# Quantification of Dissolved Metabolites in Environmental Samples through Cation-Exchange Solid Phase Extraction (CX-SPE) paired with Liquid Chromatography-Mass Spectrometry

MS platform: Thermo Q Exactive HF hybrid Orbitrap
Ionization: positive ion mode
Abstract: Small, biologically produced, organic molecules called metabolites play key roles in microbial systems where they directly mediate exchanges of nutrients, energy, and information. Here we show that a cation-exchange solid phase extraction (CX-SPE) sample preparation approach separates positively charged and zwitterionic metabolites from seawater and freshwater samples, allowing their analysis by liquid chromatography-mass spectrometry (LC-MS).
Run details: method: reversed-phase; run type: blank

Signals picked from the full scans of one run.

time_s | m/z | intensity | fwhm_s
295 | 237.083 | 3.3e5 | 4
295 | 132.078 | 1.5e5 | 3
295 | 483.097 | 1.3e5 | 3
295 | 390.034 | 1.3e5 | 5
295 | 342.129 | 1.3e5 | 4
295 | 130.542 | 1.2e5 | 4
295 | 150.085 | 9.4e4 | 5
295 | 260.076 | 9.3e4 | 3
295 | 226.160 | 8.8e4 | 4
295 | 222.519 | 8.6e4 | 6
295 | 445.150 | 7.6e4 | 3
295 | 298.049 | 7.2e4 | 4
295 | 617.186 | 6.2e4 | 3
295 | 160.562 | 5.9e4 | 5
295 | 305.075 | 5.8e4 | 4
295 | 123.097 | 8.8e4 | 4
295 | 264.048 | 6.0e4 | 4
296 | 193.131 | 3.1e5 | 5
296 | 172.146 | 1.9e5 | 4
296 | 183.157 | 9.0e4 | 6
296 | 234.158 | 8.2e4 | 4
296 | 150.552 | 2.6e5 | 4
296 | 179.090 | 8.7e4 | 3
297 | 334.201 | 1.8e5 | 4
297 | 326.085 | 1.7e5 | 3
297 | 344.243 | 1.5e5 | 3
297 | 127.112 | 5.8e4 | 4
297 | 250.051 | 1.3e5 | 5
297 | 186.091 | 1.3e5 | 3
297 | 141.107 | 6.7e4 | 3
297 | 273.127 | 2.4e5 | 5
297 | 274.201 | 1.1e5 | 3
297 | 218.081 | 6.8e4 | 8
297 | 245.096 | 6.3e4 | 7
298 | 174.538 | 7.1e4 | 4
298 | 256.191 | 7.0e4 | 3
298 | 153.091 | 2.7e5 | 4
299 | 188.165 | 9.9e4 | 4
299 | 298.144 | 8.9e4 | 3
299 | 133.065 | 6.6e4 | 6
300 | 149.060 | 1.7e5 | 5
300 | 216.066 | 6.4e4 | 3
300 | 188.564 | 4.1e5 | 8
300 | 164.067 | 3.8e5 | 56
300 | 158.036 | 5.8e4 | 4
301 | 169.544 | 1.2e5 | 5
302 | 152.107 | 3.2e5 | 6
302 | 250.086 | 1.3e5 | 3
302 | 240.196 | 1.2e5 | 5
302 | 236.165 | 6.7e4 | 7
302 | 177.091 | 7.8e4 | 5
303 | 326.254 | 2.5e5 | 5
303 | 354.285 | 2.4e5 | 5
303 | 188.564 | 4.2e5 | 10
303 | 227.983 | 9.6e4 | 62
304 | 254.118 | 4.0e5 | 3
304 | 329.194 | 1.9e5 | 4
304 | 324.238 | 1.3e5 | 5
306 | 195.065 | 2.0e5 | 5
306 | 163.075 | 1.4e5 | 6
306 | 178.550 | 1.0e5 | 6
307 | 230.085 | 1.4e5 | 4
307 | 190.050 | 7.6e4 | 4
307 | 342.080 | 9.3e4 | 2
307 | 344.244 | 7.5e4 | 7
307 | 262.087 | 7.5e4 | 3
307 | 125.096 | 2.2e5 | 3
307 | 284.058 | 1.5e5 | 3
307 | 241.088 | 8.8e4 | 3
307 | 415.164 | 7.9e4 | 2
307 | 228.599 | 7.3e4 | 2
307 | 314.091 | 7.1e4 | 3
307 | 155.529 | 6.9e4 | 5
308 | 309.112 | 3.5e5 | 3
308 | 152.017 | 1.9e5 | 17
308 | 211.094 | 9.3e4 | 3
308 | 180.033 | 7.5e4 | 3
308 | 143.552 | 7.3e4 | 3
308 | 162.091 | 3.6e5 | 3
309 | 144.138 | 4.5e5 | 6
309 | 213.160 | 3.0e5 | 3
309 | 210.205 | 1.9e5 | 21
310 | 288.160 | 7.4e4 | 64
310 | 192.066 | 1.5e5 | 3
310 | 164.107 | 9.3e4 | 13
310 | 212.165 | 8.9e4 | 4
311 | 153.091 | 1.3e5 | 10
312 | 323.207 | 7.2e4 | 6
312 | 183.989 | 6.8e4 | 5
312 | 156.102 | 8.4e4 | 5
312 | 168.138 | 6.5e4 | 5
313 | 471.355 | 2.7e5 | 2
313 | 161.060 | 9.9e4 | 6
313 | 236.181 | 1.2e5 | 2
313 | 227.175 | 9.8e4 | 2
314 | 147.044 | 8.8e4 | 5
314 | 344.244 | 6.8e4 | 3
314 | 169.977 | 1.7e5 | 265
314 | 231.048 | 1.1e5 | 3
314 | 324.123 | 8.0e4 | 3
314 | 345.189 | 6.3e4 | 8
314 | 188.564 | 3.9e5 | 4
314 | 161.565 | 9.9e4 | 3
315 | 206.154 | 1.3e5 | 145
315 | 222.076 | 9.6e4 | 3
315 | 252.091 | 7.0e4 | 7
316 | 198.059 | 1.0e5 | 3
316 | 191.107 | 6.4e4 | 2
316 | 179.107 | 3.6e5 | 4
316 | 147.062 | 6.0e4 | 7
316 | 211.079 | 2.8e5 | 3
317 | 350.082 | 2.8e5 | 3
317 | 192.066 | 1.4e5 | 3
317 | 245.067 | 9.7e4 | 3
317 | 183.988 | 5.9e4 | 3
318 | 238.180 | 1.1e5 | 4
318 | 202.144 | 1.2e5 | 3
318 | 175.075 | 8.9e4 | 4
318 | 191.070 | 6.8e4 | 5
318 | 240.196 | 2.2e5 | 4
318 | 288.196 | 1.1e5 | 3
319 | 316.155 | 8.3e4 | 33
319 | 156.060 | 7.4e4 | 3
319 | 232.154 | 1.1e5 | 81
319 | 222.521 | 6.0e4 | 12
320 | 256.155 | 2.5e5 | 3
320 | 105.034 | 2.3e5 | 3
320 | 244.134 | 8.2e4 | 46
320 | 166.052 | 6.7e4 | 3
320 | 350.082 | 2.8e5 | 3
320 | 245.067 | 1.1e5 | 3
320 | 165.091 | 7.1e4 | 5
320 | 224.554 | 7.0e4 | 3
320 | 99.014 | 6.2e4 | 1
321 | 177.091 | 1.1e5 | 6
321 | 202.180 | 2.5e5 | 3
321 | 157.122 | 1.7e5 | 4
322 | 102.533 | 2.8e5 | 36
322 | 139.112 | 1.8e5 | 4
322 | 304.227 | 1.1e5 | 3
322 | 121.101 | 6.2e4 | 4
322 | 152.098 | 7.6e4 | 2
322 | 181.122 | 6.8e4 | 6
322 | 188.564 | 4.2e5 | 5
323 | 363.238 | 9.8e4 | 3
323 | 123.097 | 8.7e4 | 3
323 | 183.989 | 7.2e4 | 5
324 | 302.212 | 8.8e4 | 4
324 | 463.230 | 7.1e4 | 3
324 | 192.102 | 7.6e4 | 3
324 | 192.066 | 8.8e4 | 3
325 | 162.091 | 9.7e4 | 4
325 | 236.222 | 1.9e5 | 4
325 | 292.227 | 5.9e4 | 4
325 | 167.070 | 6.2e4 | 3
325 | 174.055 | 6.0e4 | 3
326 | 191.164 | 3.9e5 | 4
326 | 213.146 | 2.4e5 | 4
326 | 161.060 | 1.5e5 | 4
326 | 200.071 | 6.7e4 | 3
326 | 227.070 | 6.5e4 | 4
326 | 373.234 | 2.7e5 | 3
326 | 145.065 | 6.2e4 | 4
327 | 353.124 | 3.0e5 | 3
327 | 188.564 | 4.3e5 | 4
327 | 111.021 | 3.9e5 | 4
328 | 266.175 | 1.3e5 | 3
328 | 188.128 | 4.4e5 | 3
328 | 210.113 | 9.1e4 | 4
329 | 186.091 | 6.6e4 | 4
330 | 200.107 | 8.4e4 | 5
330 | 329.081 | 9.3e4 | 3
330 | 197.065 | 8.1e4 | 2
331 | 136.022 | 1.7e5 | 10
331 | 185.557 | 1.1e5 | 3
331 | 363.238 | 9.6e4 | 2
331 | 181.086 | 9.9e4 | 4
331 | 342.116 | 6.1e4 | 3
331 | 171.560 | 6.1e4 | 3
331 | 254.136 | 6.0e4 | 42
331 | 222.521 | 5.9e4 | 11
331 | 105.034 | 2.0e5 | 3
331 | 228.139 | 1.0e5 | 63
331 | 162.555 | 7.3e4 | 3
331 | 183.989 | 6.3e4 | 6
331 | 246.149 | 5.8e4 | 4
332 | 232.170 | 1.3e5 | 3
332 | 147.081 | 1.2e5 | 3
332 | 193.086 | 7.2e4 | 3
332 | 163.075 | 3.5e5 | 3
332 | 161.060 | 1.8e5 | 5
332 | 156.991 | 1.5e5 | 168
332 | 167.576 | 6.1e4 | 4
333 | 155.107 | 1.1e5 | 6
333 | 183.989 | 6.7e4 | 4
334 | 188.564 | 4.0e5 | 7
335 | 264.067 | 6.4e4 | 3
335 | 177.055 | 7.5e4 | 13
335 | 258.149 | 1.5e5 | 67
336 | 159.081 | 7.3e4 | 3
